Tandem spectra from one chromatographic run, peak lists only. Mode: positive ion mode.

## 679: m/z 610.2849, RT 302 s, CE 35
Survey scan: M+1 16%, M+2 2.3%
174.1325[3] 195.1015[17] 224.2084[2] 236.1236[9] 365.1938[12] 366.3411[3] 368.2181[11] 369.3212[2] 397.2287[81] 398.2236[22] 434.2706[2] 436.0899[14] 437.1899[3] 448.1573[100] 449.2515[27] 577.2154[18] 578.2507[8] 591.3066[2]

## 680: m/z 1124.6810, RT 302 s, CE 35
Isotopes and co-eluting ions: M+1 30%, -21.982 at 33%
864.4792[5] 899.6838[2] 994.7397[3] 995.6416[7] 1038.5988[6] 1065.5928[27] 1066.5348[100] 1067.5485[12] 1096.5627[3] 1105.7153[7] 1106.6548[25] 1107.7019[2]

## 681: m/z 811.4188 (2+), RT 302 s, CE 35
666.0588[24] 666.8021[5] 680.0611[72] 681.0092[10] 722.6134[17] 727.7195[6] 736.5793[100] 737.4355[16] 788.0267[16] 788.9247[6] 793.1022[6] 1065.3590[10] 1066.4214[7] 1164.4719[22] 1165.4852[17] 1166.5222[5] 1221.4954[11] 1222.4885[9]

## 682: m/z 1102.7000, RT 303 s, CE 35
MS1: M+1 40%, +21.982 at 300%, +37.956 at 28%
485.2553[13] 486.2279[29] 505.3628[6] 607.3385[8] 608.4146[10] 633.2362[6] 647.2497[23] 648.3218[38] 665.1938[87] 666.3380[100] 746.2293[8] 834.5350[6] 892.4011[12] 893.4042[10] 971.3938[8] 988.7837[5] 1044.2307[28] 1084.4774[37]

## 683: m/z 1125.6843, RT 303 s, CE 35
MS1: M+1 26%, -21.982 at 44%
864.4425[2] 865.4370[2] 950.6578[2] 995.5840[7] 996.6399[8] 1038.5575[3] 1039.6453[6] 1065.7200[6] 1066.5656[60] 1067.5659[100] 1068.6234[4] 1097.6722[3] 1106.5383[14] 1107.5892[28]

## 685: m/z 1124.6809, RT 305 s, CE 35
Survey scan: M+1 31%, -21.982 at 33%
863.5659[3] 864.6222[3] 949.6058[3] 994.5181[4] 995.5649[8] 1037.5966[3] 1038.5911[7] 1062.6765[3] 1065.5619[44] 1066.5769[100] 1067.5607[7] 1096.5532[3] 1105.6945[14] 1106.6490[22] 1107.5940[2]

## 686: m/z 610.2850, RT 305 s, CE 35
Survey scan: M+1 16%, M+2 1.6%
195.1346[15] 224.2594[3] 236.1688[7] 336.2510[3] 365.1896[12] 366.3156[5] 368.1591[8] 397.2045[75] 398.2357[18] 404.1536[3] 434.2200[2] 436.0361[14] 437.1292[3] 448.1721[100] 449.2630[22] 577.2334[19] 578.2977[7] 592.2800[3]

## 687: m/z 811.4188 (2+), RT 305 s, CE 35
666.0809[24] 666.9388[5] 680.0682[65] 680.9624[11] 722.6857[18] 727.6730[7] 736.5955[100] 737.4359[16] 788.0994[15] 793.4945[9] 994.3914[4] 1065.4382[8] 1066.4500[6] 1164.4694[20] 1165.5107[15] 1166.5601[4] 1221.5198[9] 1222.4963[8]

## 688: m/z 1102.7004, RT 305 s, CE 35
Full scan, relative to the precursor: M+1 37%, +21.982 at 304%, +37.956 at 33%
340.1010[6] 485.1981[16] 486.2251[22] 504.3679[9] 536.0941[5] 607.3660[17] 608.2349[20] 647.2389[18] 648.3758[41] 665.2241[61] 666.2753[100] 876.3853[5] 893.3053[11] 970.9640[7] 1044.0039[11] 1044.6848[5] 1074.4976[6] 1084.5549[45]

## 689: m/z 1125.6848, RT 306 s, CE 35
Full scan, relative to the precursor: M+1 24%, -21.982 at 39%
864.3976[2] 865.4335[2] 950.5902[2] 995.6628[2] 996.5311[7] 1039.5515[8] 1066.5593[21] 1067.5537[100] 1068.5830[7] 1097.6150[3] 1106.8446[3] 1107.6155[26] 1108.6343[3]

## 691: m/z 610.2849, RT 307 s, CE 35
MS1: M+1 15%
174.1403[3] 192.2081[2] 195.1246[15] 224.1957[3] 236.2365[8] 365.2363[12] 366.2426[3] 368.1484[9] 397.1711[78] 398.2000[17] 434.1999[3] 436.1104[14] 437.1527[3] 448.1760[100] 449.2017[19] 577.2344[19] 578.2101[6] 592.1717[3]

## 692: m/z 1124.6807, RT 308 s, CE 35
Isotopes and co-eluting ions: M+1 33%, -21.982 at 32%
863.4104[4] 864.5065[3] 899.5680[2] 949.5670[3] 994.5364[7] 995.5494[8] 1037.5283[4] 1038.6318[6] 1062.6897[2] 1065.5371[74] 1066.5577[100] 1067.6045[5] 1095.5966[3] 1096.6680[3] 1105.5588[19] 1106.6055[23]

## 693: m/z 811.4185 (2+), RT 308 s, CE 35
666.0474[36] 666.9865[5] 679.7039[43] 680.4335[64] 722.3599[11] 722.9857[17] 727.7031[8] 736.2443[56] 736.9681[100] 788.0554[18] 788.9211[6] 793.5884[13] 1065.3900[11] 1066.3717[8] 1164.4180[26] 1165.5107[23] 1221.4141[13] 1222.4958[14]

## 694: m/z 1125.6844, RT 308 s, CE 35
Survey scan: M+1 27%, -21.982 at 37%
864.4962[2] 865.5381[4] 899.5382[2] 950.6613[2] 995.3984[6] 996.5659[7] 1038.7471[3] 1039.7113[8] 1066.4843[43] 1067.5396[100] 1068.6055[7] 1097.7460[2] 1106.5667[9] 1107.5781[27]

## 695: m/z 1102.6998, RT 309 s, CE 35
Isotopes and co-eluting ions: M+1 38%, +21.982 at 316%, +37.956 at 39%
485.3276[14] 486.1650[24] 504.3382[5] 505.3602[9] 607.2013[6] 608.2927[14] 633.4184[8] 647.2166[11] 648.3351[42] 665.3885[98] 666.2584[100] 746.3613[12] 835.5200[5] 892.3329[7] 893.3442[9] 989.2098[8] 1044.1158[41] 1084.6207[39]

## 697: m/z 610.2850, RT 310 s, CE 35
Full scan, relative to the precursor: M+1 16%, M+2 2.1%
174.1978[3] 195.1895[15] 224.1309[3] 236.2179[8] 336.2346[3] 365.2006[11] 366.2610[5] 368.2535[8] 369.1395[3] 397.2121[79] 398.3130[18] 434.2659[3] 436.1232[14] 437.1489[3] 448.1351[100] 449.1243[25] 577.2020[18] 578.2985[8]

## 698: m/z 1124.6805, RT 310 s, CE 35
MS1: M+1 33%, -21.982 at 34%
863.4642[3] 864.5437[3] 948.5372[2] 949.5546[3] 994.5901[7] 995.5658[7] 1037.5828[3] 1038.5862[6] 1065.4836[52] 1066.5248[100] 1067.6907[8] 1096.5579[4] 1105.5353[13] 1106.5671[26] 1107.5594[3]

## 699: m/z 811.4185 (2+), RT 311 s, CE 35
666.0670[31] 666.9306[6] 679.7305[51] 680.4676[61] 722.5815[23] 727.7130[7] 736.2346[66] 737.0185[100] 788.1385[17] 793.5937[7] 994.5032[6] 1065.4374[12] 1066.4750[9] 1164.4331[27] 1165.4757[21] 1166.4601[6] 1221.4548[16] 1222.4517[11]

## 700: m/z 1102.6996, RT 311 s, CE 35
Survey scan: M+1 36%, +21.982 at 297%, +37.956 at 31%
339.1369[7] 372.1927[5] 485.2576[20] 486.2521[14] 487.1628[5] 504.4548[6] 607.2523[5] 608.2717[9] 632.4381[5] 647.3438[16] 648.3373[17] 665.2246[55] 666.3283[100] 835.3927[4] 893.0479[7] 971.4304[5] 1044.4640[27] 1084.3960[33]

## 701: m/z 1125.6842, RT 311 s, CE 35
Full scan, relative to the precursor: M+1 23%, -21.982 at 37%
865.4775[3] 950.5551[3] 995.3643[3] 996.5046[10] 1039.6096[6] 1063.5182[3] 1066.0193[6] 1066.7932[24] 1067.5670[100] 1068.5818[5] 1097.6814[4] 1106.7595[3] 1107.6335[28]

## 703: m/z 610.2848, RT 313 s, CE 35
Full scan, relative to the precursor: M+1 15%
174.1997[3] 195.1029[15] 224.2314[3] 236.2032[6] 336.0983[2] 365.2174[11] 366.2870[3] 368.2219[7] 369.2929[2] 397.1968[75] 398.2203[19] 434.2482[2] 436.1680[12] 448.1517[100] 449.1421[22] 577.2013[17] 578.2677[6] 592.1752[3]

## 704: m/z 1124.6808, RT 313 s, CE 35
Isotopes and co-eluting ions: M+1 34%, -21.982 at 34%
863.4062[4] 864.4760[3] 898.6090[2] 949.5715[2] 994.5415[6] 995.5118[7] 1037.5762[3] 1038.5789[6] 1065.5391[76] 1066.5101[100] 1067.5369[6] 1096.5902[4] 1105.5618[17] 1106.5314[26]

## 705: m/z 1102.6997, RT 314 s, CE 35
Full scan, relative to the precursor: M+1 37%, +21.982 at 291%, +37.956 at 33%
339.3695[7] 391.3380[6] 485.3440[18] 486.3536[13] 504.1566[8] 607.2419[8] 608.3464[13] 619.3528[6] 647.2784[29] 648.1942[36] 665.3920[90] 666.2704[100] 892.5387[9] 893.3396[13] 971.4618[8] 1044.1586[40] 1083.5747[7] 1084.5347[66]

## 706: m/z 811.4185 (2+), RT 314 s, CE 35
665.7861[11] 666.4946[15] 680.0491[70] 680.9991[12] 722.3271[8] 723.0703[13] 727.7138[7] 736.5122[100] 737.4185[22] 788.0503[20] 793.1422[11] 994.3936[5] 1065.3628[11] 1066.4404[7] 1164.4932[20] 1165.4851[13] 1221.5010[10] 1222.5406[9]

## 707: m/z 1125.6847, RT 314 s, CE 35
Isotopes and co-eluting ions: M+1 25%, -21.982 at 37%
864.4829[3] 865.4727[3] 950.6244[2] 995.5942[4] 996.5427[11] 1038.5571[3] 1039.5233[6] 1065.9243[7] 1066.7961[46] 1067.6249[100] 1068.6787[8] 1097.6833[4] 1106.7502[11] 1107.6257[26] 1108.5808[2]

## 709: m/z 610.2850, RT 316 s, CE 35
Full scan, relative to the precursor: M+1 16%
174.2119[2] 195.1752[14] 224.1819[3] 236.1420[7] 348.2974[3] 365.2079[11] 366.2380[4] 368.2412[11] 397.2526[78] 398.3028[18] 436.1189[14] 437.2080[3] 448.1932[100] 449.2020[21] 577.1932[20] 578.3009[7] 591.2310[3] 592.1873[3]

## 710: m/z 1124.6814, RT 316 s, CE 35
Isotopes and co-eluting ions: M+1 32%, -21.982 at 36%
863.4296[3] 864.5161[3] 949.6339[2] 994.6990[4] 995.5922[8] 1038.5718[6] 1065.5859[34] 1066.5756[100] 1067.5386[8] 1096.6257[3] 1105.5413[6] 1106.5969[24] 1107.6902[3]

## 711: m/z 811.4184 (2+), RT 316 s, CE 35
666.0911[29] 671.5707[6] 680.1064[92] 680.8342[9] 722.5970[25] 727.7656[12] 736.2455[59] 736.9249[100] 788.0714[25] 789.0376[8] 793.6503[9] 994.3348[6] 1065.4731[14] 1066.4990[8] 1164.4917[21] 1165.4435[22] 1221.5510[14] 1222.4812[12]

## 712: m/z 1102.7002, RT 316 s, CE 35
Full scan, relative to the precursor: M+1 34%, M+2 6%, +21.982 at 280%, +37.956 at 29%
339.1101[5] 485.2863[14] 486.2619[19] 487.2968[6] 514.2645[5] 599.0027[6] 607.2449[7] 608.2367[8] 647.1620[19] 648.3966[16] 665.2450[46] 666.2786[100] 834.0364[5] 892.3470[6] 989.4462[6] 1043.5100[4] 1044.4058[25] 1084.6299[30]

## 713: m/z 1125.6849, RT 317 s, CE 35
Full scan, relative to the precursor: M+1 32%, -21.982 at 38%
864.4789[3] 865.4507[2] 900.5560[2] 995.5044[6] 996.6002[8] 1038.5071[4] 1039.5581[8] 1065.6337[5] 1066.5615[49] 1067.5463[100] 1068.5978[6] 1097.5364[3] 1106.5723[10] 1107.6003[26]

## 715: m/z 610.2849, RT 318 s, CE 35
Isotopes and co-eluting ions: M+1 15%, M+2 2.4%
174.1869[3] 195.1130[15] 236.2285[6] 336.1136[2] 348.1588[2] 365.2086[11] 366.2416[3] 368.0687[8] 369.1679[2] 397.1907[79] 398.2170[21] 434.2870[3] 436.1754[11] 437.2780[3] 448.1697[100] 449.1670[28] 577.2604[17] 578.2605[9]

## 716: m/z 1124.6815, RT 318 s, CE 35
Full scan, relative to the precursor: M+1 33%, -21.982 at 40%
863.4152[3] 864.4109[3] 994.4989[5] 995.5575[8] 1038.5457[6] 1065.5618[41] 1066.5736[100] 1067.5692[5] 1096.5510[3] 1105.5540[8] 1106.5656[28]

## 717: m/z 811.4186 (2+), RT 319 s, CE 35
666.5247[18] 671.6686[5] 680.2238[64] 680.8284[11] 681.4359[5] 722.6864[17] 723.2949[10] 727.6658[4] 736.7379[100] 737.4920[25] 788.2568[11] 793.6550[14] 1066.4319[8] 1164.3854[13] 1165.4436[21] 1166.5142[7] 1221.4773[5] 1222.4893[13]

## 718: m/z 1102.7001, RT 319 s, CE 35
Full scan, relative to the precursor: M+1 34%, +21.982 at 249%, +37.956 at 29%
339.1768[7] 485.3422[21] 486.1731[10] 504.1990[5] 607.1899[10] 608.2310[12] 647.1886[18] 648.2666[18] 665.2173[62] 666.2771[100] 892.3936[9] 893.3309[6] 971.4689[5] 989.4060[6] 1043.6732[8] 1044.4873[14] 1083.9475[5] 1084.6340[34]

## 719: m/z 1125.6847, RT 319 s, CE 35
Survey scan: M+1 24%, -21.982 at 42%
864.5101[3] 865.4651[3] 949.5966[3] 995.4565[5] 996.4783[8] 1038.5518[3] 1039.5084[7] 1066.0026[10] 1066.6614[55] 1067.5623[100] 1068.6558[7] 1097.5984[2] 1106.6383[13] 1107.5928[26]

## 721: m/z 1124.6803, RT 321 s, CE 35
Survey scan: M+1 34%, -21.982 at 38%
863.3969[3] 864.5085[4] 949.6030[2] 994.5416[8] 995.5896[7] 1037.5752[5] 1038.5090[7] 1062.8035[2] 1065.5925[83] 1066.5699[100] 1067.5975[6] 1095.5254[3] 1096.6975[4] 1105.5537[20] 1106.6121[27]

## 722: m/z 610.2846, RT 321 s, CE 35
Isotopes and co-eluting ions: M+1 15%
174.1275[3] 195.1277[16] 224.1858[3] 236.1701[8] 336.3276[3] 365.1852[13] 366.2346[5] 368.1850[10] 397.2072[79] 398.2964[19] 434.2241[2] 436.1474[13] 437.2041[3] 448.1522[100] 449.1492[24] 577.2582[20] 578.2794[6] 592.2208[3]

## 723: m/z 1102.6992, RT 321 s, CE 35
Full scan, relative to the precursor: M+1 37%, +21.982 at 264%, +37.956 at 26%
339.0902[5] 357.1179[5] 485.3428[15] 486.2596[20] 487.2586[5] 514.2001[4] 607.2370[10] 608.3030[10] 647.2999[18] 648.3868[22] 665.1406[63] 666.2393[100] 892.2836[7] 971.5132[12] 1043.4490[7] 1044.4274[27] 1083.8857[7] 1084.6703[30]

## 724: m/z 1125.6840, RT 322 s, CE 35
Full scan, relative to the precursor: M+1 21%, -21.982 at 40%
864.7252[3] 865.5361[3] 950.6077[2] 995.5812[3] 996.5129[8] 1038.9453[2] 1039.6055[5] 1066.7080[20] 1067.6078[100] 1068.5828[5] 1097.4990[3] 1107.5613[30]

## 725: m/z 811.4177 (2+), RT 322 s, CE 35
666.1010[18] 666.9760[5] 680.0234[81] 680.8634[12] 722.7690[26] 727.7499[6] 736.6464[100] 737.4351[21] 788.2604[18] 793.2405[7] 994.4166[5] 1065.3469[9] 1066.3590[10] 1164.4612[17] 1165.5498[16] 1166.4963[7] 1221.4684[9] 1222.4736[11]

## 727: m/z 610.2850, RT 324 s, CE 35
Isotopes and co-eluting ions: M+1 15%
195.1536[17] 224.2481[3] 236.1357[9] 348.3116[3] 365.1954[11] 366.2257[4] 368.2389[9] 397.1978[78] 398.2081[21] 434.2338[4] 436.1467[12] 437.2272[3] 448.1364[100] 449.1766[22] 577.2453[19] 578.2297[7] 592.1912[2]

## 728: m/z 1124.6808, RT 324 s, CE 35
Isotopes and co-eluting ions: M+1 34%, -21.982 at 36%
863.4432[4] 864.4459[4] 994.5482[7] 995.5615[8] 1037.5505[3] 1038.5903[6] 1065.6128[66] 1066.5875[100] 1067.6610[6] 1095.5739[2] 1096.5370[3] 1105.5840[16] 1106.6188[26]

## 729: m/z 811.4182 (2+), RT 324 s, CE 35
666.0941[25] 680.0790[64] 680.9787[15] 722.3185[8] 723.0248[12] 727.6080[6] 736.6076[100] 737.4228[15] 787.8094[8] 788.5350[11] 793.1358[7] 793.9045[5] 1065.4065[7] 1066.4043[7] 1164.5065[16] 1165.4559[15] 1221.4731[10] 1222.4838[8]

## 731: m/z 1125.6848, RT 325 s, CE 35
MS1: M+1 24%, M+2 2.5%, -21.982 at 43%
864.3964[2] 865.3872[2] 899.6783[2] 995.5691[5] 996.5728[5] 1038.7590[3] 1039.6018[5] 1066.5559[52] 1067.5658[100] 1068.6593[6] 1097.6531[3] 1106.6128[10] 1107.6553[25]

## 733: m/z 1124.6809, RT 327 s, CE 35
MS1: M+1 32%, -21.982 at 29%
863.3575[2] 864.3735[4] 899.6263[2] 994.4747[5] 995.5985[8] 1037.5317[3] 1038.5116[7] 1062.6460[2] 1065.5248[49] 1066.5487[100] 1067.5203[6] 1096.5381[4] 1105.6141[11] 1106.6125[27]

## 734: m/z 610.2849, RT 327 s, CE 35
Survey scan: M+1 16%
174.2005[3] 195.1112[16] 224.2333[3] 236.1602[7] 365.2068[11] 366.1897[5] 368.1345[10] 369.1781[2] 397.2072[78] 398.1993[20] 434.1660[2] 435.4922[2] 436.2064[10] 448.1935[100] 449.2416[21] 577.2007[18] 578.2640[6] 592.2667[3]

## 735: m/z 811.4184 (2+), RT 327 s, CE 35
666.1629[30] 666.8476[8] 680.1913[75] 680.9075[14] 722.7167[20] 723.6526[6] 736.6403[100] 737.4570[30] 788.3223[23] 793.7068[9] 994.3340[4] 1065.3757[6] 1066.4216[9] 1164.4662[12] 1165.4308[32] 1166.4735[6] 1221.4714[5] 1222.6750[17]

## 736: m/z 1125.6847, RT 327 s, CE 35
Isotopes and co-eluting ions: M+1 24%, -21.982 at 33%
865.5249[3] 900.6199[2] 950.5809[3] 995.5540[2] 996.5869[7] 1039.6396[4] 1066.4364[16] 1067.5415[100] 1068.6304[7] 1097.7762[2] 1107.0389[7] 1107.6700[22]

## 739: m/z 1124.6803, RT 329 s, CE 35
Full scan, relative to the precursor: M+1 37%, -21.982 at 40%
863.4978[4] 864.5453[4] 949.6422[3] 994.4850[7] 995.5171[10] 1037.6018[4] 1038.5975[6] 1065.5667[74] 1066.5430[100] 1067.5585[5] 1095.6558[3] 1096.7081[3] 1105.5569[19] 1106.6125[26]

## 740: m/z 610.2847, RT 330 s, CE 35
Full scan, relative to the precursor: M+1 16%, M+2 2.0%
174.1387[3] 195.1109[16] 224.1854[3] 236.1743[7] 336.2119[2] 365.2108[12] 366.3260[4] 368.1864[10] 397.2739[83] 398.2557[19] 434.2569[3] 436.1187[14] 437.2406[3] 448.1838[100] 449.2167[22] 577.1933[19] 578.2039[6] 592.2381[3]

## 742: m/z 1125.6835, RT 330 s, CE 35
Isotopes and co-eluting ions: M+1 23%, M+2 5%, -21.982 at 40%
865.5082[4] 995.7651[3] 996.6772[7] 1039.5386[6] 1065.4850[2] 1066.5804[33] 1067.5840[100] 1068.5953[5] 1097.6685[4] 1106.4467[6] 1107.6359[24] 1108.5564[2]

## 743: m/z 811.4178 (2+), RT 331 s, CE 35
666.1044[24] 666.9239[5] 679.7094[36] 680.4795[48] 722.6393[19] 727.6462[7] 736.5590[100] 737.5357[16] 787.7895[10] 788.5656[10] 793.2039[6] 994.4102[6] 1065.4028[9] 1066.4619[6] 1164.4507[22] 1165.4786[13] 1221.4933[11] 1222.4651[9]

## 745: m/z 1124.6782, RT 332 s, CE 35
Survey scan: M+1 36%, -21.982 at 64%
863.4952[4] 864.4573[3] 948.5803[2] 949.6199[2] 994.5035[9] 995.5939[8] 1037.5897[5] 1038.6173[7] 1065.5425[85] 1066.5352[100] 1067.5557[5] 1095.5131[2] 1096.6182[3] 1105.5336[20] 1106.5430[27]

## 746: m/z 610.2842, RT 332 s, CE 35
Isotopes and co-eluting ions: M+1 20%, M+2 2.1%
174.0996[3] 195.1493[15] 224.1041[3] 236.1896[8] 365.2259[13] 366.2291[5] 368.1990[12] 380.2126[2] 397.1989[76] 398.1917[20] 434.1867[3] 436.1010[15] 437.1619[2] 448.1751[100] 449.1961[23] 577.2278[16] 578.2491[8] 592.2327[2]

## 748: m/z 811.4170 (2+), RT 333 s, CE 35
666.1011[33] 667.0157[7] 679.8050[55] 680.5022[63] 722.5722[28] 727.6882[9] 736.2900[87] 736.9678[100] 788.1232[29] 792.7252[5] 793.5885[10] 1065.5197[13] 1066.4393[9] 1164.4244[28] 1165.4769[22] 1166.4407[7] 1221.4950[14] 1222.5060[14]

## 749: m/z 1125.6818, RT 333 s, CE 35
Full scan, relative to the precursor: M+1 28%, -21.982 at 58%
864.7499[3] 865.5325[3] 882.7421[2] 899.3578[2] 995.4189[7] 996.6105[8] 1038.5615[4] 1039.5703[7] 1065.7964[7] 1066.7085[79] 1067.5916[100] 1068.5869[5] 1096.6113[2] 1097.5991[4] 1106.5140[13] 1107.6062[32]

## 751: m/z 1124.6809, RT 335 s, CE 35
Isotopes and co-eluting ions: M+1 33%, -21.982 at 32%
864.4357[3] 995.5303[7] 1038.6124[7] 1065.7869[21] 1066.5714[100] 1067.6989[8] 1096.5802[3] 1106.0459[6] 1106.6743[22] 1107.7236[3]

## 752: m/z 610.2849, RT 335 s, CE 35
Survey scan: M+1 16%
174.1717[3] 195.0497[16] 224.2287[2] 236.1896[7] 365.2598[11] 366.2490[4] 368.1600[10] 380.2348[2] 397.2454[82] 398.2037[21] 436.1957[12] 437.2692[2] 448.1904[100] 449.1816[23] 577.2232[17] 578.2946[7] 592.2877[4]

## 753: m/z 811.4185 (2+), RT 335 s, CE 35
666.0822[25] 679.6926[40] 680.4446[46] 722.5789[17] 727.6363[7] 736.5568[100] 737.4396[17] 788.0598[19] 793.3249[7] 794.1906[4] 994.3701[6] 1065.4148[9] 1066.3718[6] 1164.4432[22] 1165.4861[16] 1166.4141[4] 1221.4983[12] 1222.5020[9]

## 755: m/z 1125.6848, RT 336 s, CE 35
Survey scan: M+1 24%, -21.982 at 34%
865.4340[3] 900.4669[2] 950.5723[3] 995.7507[3] 996.5972[8] 1039.5310[6] 1065.5430[3] 1066.6757[29] 1067.5886[100] 1068.5165[6] 1097.5903[2] 1107.5588[30]

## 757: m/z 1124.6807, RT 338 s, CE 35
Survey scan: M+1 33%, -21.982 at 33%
863.4703[4] 864.4888[3] 898.5630[2] 899.5311[2] 948.5820[2] 949.5695[2] 994.5552[8] 995.5378[9] 1037.6501[6] 1038.6389[6] 1065.5168[96] 1066.5452[100] 1067.6316[5] 1095.5394[3] 1096.5901[3] 1105.5374[24] 1106.5514[27]

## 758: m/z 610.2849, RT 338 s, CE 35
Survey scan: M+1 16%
192.1355[3] 195.0824[17] 224.1399[3] 236.2265[8] 336.2676[3] 365.2191[13] 366.2394[6] 368.3223[6] 397.1906[71] 398.2686[21] 434.2016[3] 436.1705[12] 437.2346[2] 448.1912[100] 449.1890[28] 577.2450[18] 578.3030[7] 592.2708[4]

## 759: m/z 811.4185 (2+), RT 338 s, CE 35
665.8159[11] 666.5349[15] 679.7679[37] 680.4331[47] 722.6783[19] 723.4130[5] 727.8371[8] 736.5905[100] 737.4212[15] 788.1079[15] 793.5941[6] 1065.4338[10] 1066.3967[6] 1164.4362[19] 1165.4318[15] 1166.4630[5] 1221.5204[10] 1222.5027[10]

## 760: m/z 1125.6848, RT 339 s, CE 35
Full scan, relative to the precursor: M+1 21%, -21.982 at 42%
864.4796[3] 865.3536[3] 950.6354[3] 995.6718[8] 996.6162[8] 1038.6149[3] 1039.7042[8] 1065.9816[14] 1066.7357[62] 1067.6074[100] 1068.7006[5] 1096.4991[3] 1097.6321[4] 1106.5593[12] 1107.5634[29]

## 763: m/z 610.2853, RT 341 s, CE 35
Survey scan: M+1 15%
174.1678[4] 192.2112[3] 195.1069[15] 224.2578[2] 236.1439[7] 365.1973[12] 366.2563[5] 368.2955[10] 397.2610[82] 398.2517[20] 434.1765[3] 436.0975[14] 437.2083[2] 448.1366[100] 449.1393[24] 577.2310[18] 578.2435[7] 592.2066[3]

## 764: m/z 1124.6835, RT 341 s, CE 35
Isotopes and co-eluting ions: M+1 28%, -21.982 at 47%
863.5104[2] 864.4175[3] 949.6019[2] 994.4532[3] 995.5283[9] 1037.6260[2] 1038.6140[6] 1062.4495[2] 1065.6709[39] 1066.5758[100] 1067.5547[6] 1096.6016[3] 1105.7140[9] 1106.5604[24]

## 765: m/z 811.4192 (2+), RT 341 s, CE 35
666.0471[25] 666.8791[5] 679.7653[36] 680.4939[44] 722.5948[18] 727.6307[6] 736.5443[100] 737.3916[21] 788.0909[15] 793.0261[7] 994.3875[5] 1065.3895[8] 1066.4839[8] 1164.4838[19] 1165.4779[17] 1166.4177[5] 1221.5007[11] 1222.5347[11]

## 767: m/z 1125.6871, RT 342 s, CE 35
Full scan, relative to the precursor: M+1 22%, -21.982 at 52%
865.5131[4] 995.5239[6] 996.5157[8] 1038.7272[3] 1039.7152[6] 1065.9512[11] 1066.7205[44] 1067.5728[100] 1068.5840[5] 1097.7136[3] 1106.7860[12] 1107.6230[27] 1108.6575[2]

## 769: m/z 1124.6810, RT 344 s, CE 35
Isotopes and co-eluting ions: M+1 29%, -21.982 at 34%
864.5553[4] 994.5156[4] 995.5806[8] 1037.5916[3] 1038.6611[5] 1065.4886[32] 1066.5400[100] 1067.6729[7] 1096.5571[3] 1105.5439[7] 1106.5979[24]

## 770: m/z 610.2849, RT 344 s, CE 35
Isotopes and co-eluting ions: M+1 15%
174.1510[3] 192.2442[3] 195.0984[13] 224.2686[3] 236.2619[8] 336.2690[2] 365.2311[12] 366.2456[4] 368.2252[9] 369.2022[3] 397.1961[74] 398.2419[19] 436.1581[12] 448.2372[100] 449.2004[24] 577.1878[16] 578.2429[5] 592.2476[3]

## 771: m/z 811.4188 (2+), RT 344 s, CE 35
666.0992[23] 667.0309[5] 680.0519[68] 680.9721[11] 722.6608[18] 727.7498[6] 736.6118[100] 737.4026[20] 787.7495[7] 788.5247[13] 793.1901[9] 994.3740[6] 1065.4110[8] 1066.4172[6] 1164.4919[20] 1165.5131[17] 1221.4847[10] 1222.4634[8]

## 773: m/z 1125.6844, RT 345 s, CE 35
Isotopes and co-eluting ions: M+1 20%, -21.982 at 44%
865.5198[4] 995.6149[4] 996.5576[7] 1039.6777[7] 1066.0151[9] 1066.7610[32] 1067.5920[100] 1068.6289[8] 1097.6156[3] 1106.5958[6] 1107.5656[29]

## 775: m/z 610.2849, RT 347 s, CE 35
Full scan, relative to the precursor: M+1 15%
174.1511[3] 195.0690[16] 224.2032[2] 236.1405[8] 336.1937[2] 365.2250[12] 366.2214[4] 368.1227[10] 397.2332[78] 398.2562[20] 434.1904[3] 436.1328[16] 437.2724[3] 448.1777[100] 449.3024[21] 577.1951[17] 578.2936[6] 592.3154[2]

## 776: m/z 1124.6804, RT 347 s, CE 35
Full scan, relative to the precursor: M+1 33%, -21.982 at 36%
864.4084[3] 949.5953[3] 994.5945[5] 995.6479[8] 1037.7700[4] 1038.6438[5] 1065.5468[43] 1066.5637[100] 1067.5470[6] 1096.5908[4] 1105.5914[9] 1106.5836[26]

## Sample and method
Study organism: Spinacia oleracea
Instrument: LTQ-FT (Thermo Fisher Scientific)
Sample: treatment: UV cut film; organism: Spinacia oleracea; cultivar: Wasesaradaakari
